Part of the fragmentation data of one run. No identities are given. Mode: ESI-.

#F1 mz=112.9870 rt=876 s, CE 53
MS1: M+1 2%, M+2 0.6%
Very strong, >70%:
68.9957
Medium, 10-30%:
85.0295
Weak, <10%:
57.0346, 102.5968

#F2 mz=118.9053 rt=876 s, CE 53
Very strong, >70%:
51.9785, 109.9308

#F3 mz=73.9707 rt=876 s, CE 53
Very strong, >70%:
60.8742, 63.7788

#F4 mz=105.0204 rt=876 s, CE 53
Very strong, >70%:
51.7647, 56.8460, 59.0137, 60.2957, 70.5845, 86.4670, 90.5677

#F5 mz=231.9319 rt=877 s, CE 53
Very strong, >70%:
107.0585, 107.9651, 130.9921, 138.0598, 192.7926, 217.1138

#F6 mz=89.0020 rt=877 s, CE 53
Very strong, >70%:
71.0140
Strong, 30-70%:
87.0095

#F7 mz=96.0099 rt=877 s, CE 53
Very strong, >70%:
50.0034, 54.3195, 75.5703
Strong, 30-70%:
53.8719, 63.1368

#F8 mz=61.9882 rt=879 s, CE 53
Very strong, >70%:
61.9883

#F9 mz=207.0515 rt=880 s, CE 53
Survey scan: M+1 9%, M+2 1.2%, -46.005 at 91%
Very strong, >70%:
73.0297
Strong, 30-70%:
75.0034, 119.0484, 162.1941

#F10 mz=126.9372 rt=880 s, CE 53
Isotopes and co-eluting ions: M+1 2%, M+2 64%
Very strong, >70%:
82.9466
Strong, 30-70%:
50.4348, 73.6095, 76.5861, 114.8851
Medium, 10-30%:
52.5084, 56.4170, 71.7719

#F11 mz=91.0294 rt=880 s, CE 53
Very strong, >70%:
91.0295
Strong, 30-70%:
53.7497
Medium, 10-30%:
50.5048, 54.1237, 75.8064

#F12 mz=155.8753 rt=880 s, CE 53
Very strong, >70%:
57.9755
Strong, 30-70%:
155.8754
Medium, 10-30%:
54.0656, 68.9178

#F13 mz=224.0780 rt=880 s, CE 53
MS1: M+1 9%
Very strong, >70%:
68.4050, 80.1420, 85.0695, 88.5783, 93.6873, 105.0899, 106.4893, 154.2530

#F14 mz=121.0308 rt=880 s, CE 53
Very strong, >70%:
121.0309
Medium, 10-30%:
58.2190, 59.6264, 59.9352, 65.1019, 80.9337

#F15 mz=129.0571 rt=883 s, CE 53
Very strong, >70%:
84.9440
Strong, 30-70%:
58.0761, 92.0764, 94.1164, 103.0433

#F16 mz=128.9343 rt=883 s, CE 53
Very strong, >70%:
84.9439
Strong, 30-70%:
51.4497, 52.0949, 60.2602, 80.3020, 91.1353, 123.9098

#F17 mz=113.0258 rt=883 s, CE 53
Very strong, >70%:
68.9957
Medium, 10-30%:
85.0300
Weak, <10%:
56.6256, 61.4822, 69.3929, 73.2613, 103.6718

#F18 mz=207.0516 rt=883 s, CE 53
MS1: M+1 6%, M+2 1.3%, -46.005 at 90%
Very strong, >70%:
58.0298, 139.8938, 142.0634, 192.8668

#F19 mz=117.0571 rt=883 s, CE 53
Very strong, >70%:
99.9268
Strong, 30-70%:
107.0216, 117.0570

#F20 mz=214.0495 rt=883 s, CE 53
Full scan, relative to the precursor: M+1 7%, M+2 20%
Very strong, >70%:
60.1720, 88.3231, 91.6655, 91.9745
Strong, 30-70%:
55.6522, 63.1206, 72.4414, 83.0975

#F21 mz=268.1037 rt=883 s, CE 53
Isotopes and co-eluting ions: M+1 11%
Very strong, >70%:
89.0253
Strong, 30-70%:
51.0785, 57.0052, 140.1513

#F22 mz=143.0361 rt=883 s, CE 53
Very strong, >70%:
60.3622, 64.4512, 66.6880, 109.0558
Strong, 30-70%:
51.8027

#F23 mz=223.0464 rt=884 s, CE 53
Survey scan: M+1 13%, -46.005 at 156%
Very strong, >70%:
52.0874, 54.2256, 56.8659, 71.5119, 75.7603, 170.1666

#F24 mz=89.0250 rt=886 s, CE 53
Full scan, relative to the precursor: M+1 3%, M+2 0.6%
Very strong, >70%:
89.0252
Weak, <10%:
71.0140, 87.0095

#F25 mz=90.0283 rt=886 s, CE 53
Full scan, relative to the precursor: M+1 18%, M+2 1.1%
Very strong, >70%:
90.0285
Weak, <10%:
56.9546, 63.3883, 74.6822, 79.1041

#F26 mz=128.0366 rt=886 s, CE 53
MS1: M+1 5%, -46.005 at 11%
Very strong, >70%:
91.6621, 99.6559, 124.8811, 128.0370
Strong, 30-70%:
50.5631, 54.6894, 59.1249, 78.9909, 89.1810

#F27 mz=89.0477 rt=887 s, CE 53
Very strong, >70%:
71.0139
Strong, 30-70%:
87.0094

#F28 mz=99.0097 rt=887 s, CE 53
Very strong, >70%:
70.7682, 79.6340

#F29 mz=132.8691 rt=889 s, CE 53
Very strong, >70%:
132.8691
Weak, <10%:
51.4937, 54.6164, 79.1276, 89.7164, 99.9942, 111.3094, 115.0052

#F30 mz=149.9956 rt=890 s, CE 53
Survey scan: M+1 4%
Very strong, >70%:
86.6857, 109.7026, 149.9956
Strong, 30-70%:
117.0534, 123.1527

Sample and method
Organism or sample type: Rattus norvegicus
Acquired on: Thermo Q Exactive Orbitrap
Preparation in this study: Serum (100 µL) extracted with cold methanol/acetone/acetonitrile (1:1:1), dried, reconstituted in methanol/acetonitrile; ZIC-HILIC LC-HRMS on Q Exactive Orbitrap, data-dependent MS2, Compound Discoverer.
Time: 3 weeks treatment
Health: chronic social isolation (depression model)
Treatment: vehicle (saline)
Material: serum
Sample: group: Chronic social isolation
Data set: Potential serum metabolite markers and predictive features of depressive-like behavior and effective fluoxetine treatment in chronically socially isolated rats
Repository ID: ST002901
